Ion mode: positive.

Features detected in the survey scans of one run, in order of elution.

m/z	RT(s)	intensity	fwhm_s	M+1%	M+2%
298.563	113	2.4e1	5	-	-
259.035	113	1.7e1	4	-	-
269.160	114	6.2e1	3	-	-
152.054	114	3.6e1	4	-	-
241.156	114	5.5e1	10	-	-
247.129	114	3.8e1	3	-	-
217.951	114	2.8e1	6	-	-
142.047	115	4.2e1	4	-	-
117.935	115	1.7e1	2	-	-
169.011	116	3.8e1	7	-	-
128.950	116	2.8e1	9	-	-
133.106	117	5.0e1	3	-	-
121.066	118	2.5e1	4	-	-
247.129	119	3.4e1	4	-	-
186.961	119	1.5e1	7	-	-
137.063	119	2.1e1	5	-	-
229.153	120	4.9e1	7	-	-
158.962	121	6.3e1	15	10	-
116.073	122	3.1e1	4	-	-
258.143	122	3.0e1	3	-	-
143.953	124	1.4e1	5	-	-
241.154	124	3.1e1	4	-	-
186.079	124	2.4e1	3	-	-
239.103	125	3.8e1	2	-	-
128.953	127	4.4e1	20	-	-
334.166	127	6.5e1	4	-	-
241.156	127	2.6e1	4	-	-
251.104	128	1.4e1	4	-	-
123.045	130	2.4e1	4	-	-
141.960	132	5.0e1	18	-	-
113.966	133	5.2e1	7	-	-
160.078	135	2.8e1	3	-	-
203.138	136	7.1e1	3	-	-
151.097	136	2.7e1	3	-	-
130.964	137	3.9e1	6	-	-
186.958	137	2.2e1	4	-	-
141.053	139	1.9e1	2	-	-
325.098	139	1.4e1	4	-	-
145.929	140	1.9e1	9	-	-
283.129	141	4.7e1	3	-	-
286.145	141	2.4e1	5	-	-
186.957	142	3.1e1	2	-	-
314.182	142	1.7e1	3	-	-
130.968	143	4.7e1	29	-	-
179.052	143	3.1e1	8	-	-
215.142	143	3.0e1	10	-	-
243.044	143	1.3e1	4	-	-
217.159	143	5.0e1	3	-	-
271.076	143	3.0e1	3	-	-
113.965	144	6.2e1	28	-	-
111.019	145	1.5e1	4	-	-
321.099	146	2.9e1	3	-	-
121.084	146	2.8e1	3	-	-
138.058	148	2.1e1	4	-	-
128.952	148	4.6e1	11	-	-
186.958	148	2.6e1	5	-	-
288.197	149	1.4e1	4	-	-
279.102	151	3.7e1	3	-	-
434.167	151	2.0e1	5	-	-
215.138	151	1.4e1	4	-	-
149.061	153	6.3e1	4	-	-
107.051	153	3.0e1	3	-	-
534.230	153	2.1e1	3	-	-
103.054	153	5.3e1	2	-	-
389.208	153	1.9e1	5	-	-
482.209	154	1.4e1	3	-	-
137.060	155	6.2e1	3	-	-
311.126	155	6.0e1	4	-	-
434.159	155	3.3e1	5	-	-
179.071	155	3.3e1	3	-	-
374.201	155	1.9e1	4	-	-
114.968	155	1.5e1	10	-	-
145.932	158	2.2e1	4	-	-
111.019	159	2.0e1	6	-	-
370.003	159	5.9e1	4	-	-
404.147	159	4.2e1	3	-	-
137.021	159	1.6e1	3	-	-
217.108	160	4.4e1	2	-	-
227.105	160	2.7e1	4	-	-
117.103	160	1.3e1	5	-	-
171.068	160	2.9e1	3	-	-
261.040	160	2.1e1	6	-	-
159.963	160	1.4e1	3	-	-
141.961	161	4.7e1	27	-	-
233.153	162	2.0e1	3	-	-
157.996	162	1.3e1	5	-	-
442.149	162	1.4e1	3	-	-
404.151	163	7.0e1	3	-	-
422.162	163	3.9e1	2	-	-
202.107	163	2.9e1	4	-	-
281.146	164	2.9e1	4	-	-
158.085	165	2.4e1	3	-	-
246.141	165	2.6e1	3	-	-
128.953	167	4.9e1	18	-	-
111.018	169	2.2e1	16	-	-
114.973	169	1.8e1	6	-	-
186.959	170	3.0e1	6	-	-
111.984	170	1.6e1	3	-	-
259.041	171	3.6e1	3	-	-
219.051	171	6.8e1	4	-	-
128.955	173	3.3e1	5	-	-
186.956	174	2.9e1	9	-	-
360.217	174	2.8e1	4	-	-
135.100	176	4.8e1	4	-	-
168.064	177	2.5e1	3	-	-
145.927	177	2.0e1	4	-	-
328.199	177	1.8e1	3	-	-
359.229	178	2.1e1	2	-	-
158.003	179	1.5e1	7	-	-
112.960	179	1.4e1	6	-	-
128.952	180	4.6e1	6	-	-
146.057	181	2.6e1	3	-	-
111.021	182	2.4e1	6	-	-
114.971	182	1.4e1	5	-	-
302.210	183	1.6e1	3	-	-
130.967	184	5.6e1	60	-	-
115.966	184	1.4e1	4	-	-
100.507	184	1.3e1	3	-	-
186.954	185	2.7e1	5	-	-
114.974	185	1.5e1	3	-	-
229.156	186	7.3e1	3	-	-
157.084	188	4.2e1	2	-	-
114.976	188	1.4e1	4	-	-
229.152	189	7.1e1	5	-	-
111.017	189	2.2e1	8	-	-
128.954	191	5.5e1	10	-	-
206.103	192	6.2e1	3	-	-
146.059	192	4.4e1	3	-	-
192.060	192	2.6e1	4	-	-
186.959	192	2.9e1	11	-	-
483.048	194	5.1e1	2	-	-
353.097	194	4.2e1	2	-	-
141.961	194	3.9e1	6	-	-
411.096	194	3.8e1	3	-	-
237.128	195	4.3e1	4	-	-
743.200	196	2.0e1	3	-	-
115.080	196	1.3e1	5	-	-
111.984	196	1.6e1	3	-	-
360.218	197	1.5e1	3	-	-
338.087	198	5.8e1	4	-	-
112.018	198	1.3e1	3	-	-
171.067	199	2.9e1	4	-	-
111.979	199	1.4e1	5	-	-
195.064	200	2.4e1	3	-	-
158.000	200	1.4e1	3	-	-
757.220	201	3.5e1	3	-	-
111.986	201	1.7e1	6	-	-
581.156	202	4.6e1	7	-	-
114.089	203	2.4e1	3	-	-
145.091	203	1.8e1	3	-	-
599.161	204	5.3e1	3	-	-
551.914	204	1.5e1	3	-	-
141.960	205	4.2e1	8	-	-
100.509	205	1.4e1	7	-	-
186.959	206	3.6e1	13	-	-
303.144	207	2.5e1	3	-	-
787.221	208	6.6e1	2	-	-
128.952	209	5.2e1	22	-	-
374.226	210	2.7e1	2	-	-
112.960	211	1.5e1	5	-	-
115.966	212	1.5e1	7	-	-
594.797	213	4.3e1	3	-	-
379.059	213	3.3e1	3	-	-
186.955	213	2.9e1	6	-	-
163.098	213	7.2e1	2	-	-
127.074	214	6.1e1	3	-	-
377.170	215	1.6e1	5	-	-
680.062	216	3.2e1	4	-	-
597.144	216	4.6e1	3	-	-
681.066	216	3.8e1	3	-	-
635.073	216	3.8e1	4	-	-
338.546	216	2.5e1	4	-	-
634.054	217	5.8e1	3	-	-
128.955	217	4.4e1	3	-	-
603.135	217	7.0e1	4	42	-
436.170	218	3.5e1	7	-	-
141.962	219	3.5e1	6	-	-
391.098	219	1.9e1	2	-	-
186.954	219	2.8e1	7	-	-
449.104	220	7.6e1	4	-	-
467.118	220	7.5e1	4	-	-
295.166	220	3.2e1	2	-	-
727.202	220	2.1e1	4	-	-
157.999	220	1.5e1	12	-	-
452.162	221	2.8e1	2	-	-
147.043	222	3.6e1	3	-	-
111.982	222	1.9e1	7	-	-
169.977	222	1.4e1	2	-	-
221.073	223	2.7e1	4	-	-
437.200	223	3.7e1	3	-	-
744.193	223	1.9e1	5	-	-
114.071	224	1.3e1	3	-	-
186.958	224	3.0e1	10	-	-
130.966	225	5.8e1	33	-	-
128.951	225	5.0e1	12	-	-
668.329	225	2.4e1	5	-	-
113.965	226	6.1e1	76	-	-
114.969	226	1.5e1	5	-	-
265.153	226	7.6e1	3	-	-
452.165	226	3.6e1	3	-	-
